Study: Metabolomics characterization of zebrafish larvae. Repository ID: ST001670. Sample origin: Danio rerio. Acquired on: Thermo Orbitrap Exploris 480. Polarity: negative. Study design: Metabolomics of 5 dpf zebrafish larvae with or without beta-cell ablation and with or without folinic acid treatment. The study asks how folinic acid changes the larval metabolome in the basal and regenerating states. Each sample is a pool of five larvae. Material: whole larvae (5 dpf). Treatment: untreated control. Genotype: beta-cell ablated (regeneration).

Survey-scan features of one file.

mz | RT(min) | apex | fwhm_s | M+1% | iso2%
472.153 | 5.64 | 8.7e4 | 22 | - | -
868.570 | 5.64 | 8.2e4 | 18 | - | -
238.085 | 5.65 | 3.8e5 | 24 | - | -
120.032 | 5.65 | 3.1e5 | 9 | - | -
400.131 | 5.65 | 1.1e5 | 13 | - | -
410.134 | 5.65 | 7.2e4 | 17 | - | -
202.091 | 5.65 | 6.3e4 | 11 | - | -
272.056 | 5.66 | 3.9e5 | 26 | - | -
236.095 | 5.66 | 3.5e5 | 24 | - | -
236.091 | 5.66 | 3.2e5 | 24 | - | -
256.095 | 5.66 | 2.3e5 | 24 | - | -
839.563 | 5.66 | 1.1e5 | 15 | 43 | -
252.074 | 5.66 | 1.1e5 | 22 | - | -
422.114 | 5.66 | 9.4e4 | 19 | - | -
198.019 | 5.66 | 8.8e4 | 30 | - | -
85.004 | 5.67 | 6.6e5 | 4 | - | -
300.193 | 5.67 | 1.5e5 | 13 | - | -
163.039 | 5.67 | 1.1e5 | 26 | - | -
218.068 | 5.67 | 8.1e4 | 20 | - | -
318.082 | 5.67 | 6.5e4 | 18 | - | -
191.045 | 5.67 | 6.1e4 | 24 | - | -
399.128 | 5.68 | 5.2e5 | 17 | - | -
236.058 | 5.68 | 1.1e5 | 8 | - | -
495.147 | 5.68 | 1.1e5 | 17 | - | -
157.012 | 5.68 | 7.4e4 | 21 | - | -
238.065 | 5.68 | 6.2e4 | 36 | - | -
838.560 | 5.69 | 1.9e5 | 28 | - | -
736.492 | 5.69 | 1.4e5 | 30 | 51 | -
826.555 | 5.71 | 9.2e4 | 20 | - | -
342.050 | 5.71 | 7.8e4 | 20 | - | -
894.586 | 5.71 | 6.8e4 | 20 | 46 | -
161.009 | 5.71 | 6.7e4 | 34 | - | -
214.996 | 5.73 | 1.2e5 | 38 | - | -
172.044 | 5.73 | 1.1e5 | 26 | - | -
874.578 | 5.73 | 7.7e4 | 31 | - | -
111.020 | 5.73 | 6.4e4 | 34 | - | -
85.004 | 5.74 | 6.1e5 | 5 | - | -
822.548 | 5.74 | 3.7e5 | 37 | 47 | 95
164.058 | 5.74 | 2.9e5 | 25 | - | -
423.138 | 5.74 | 1.6e5 | 12 | - | -
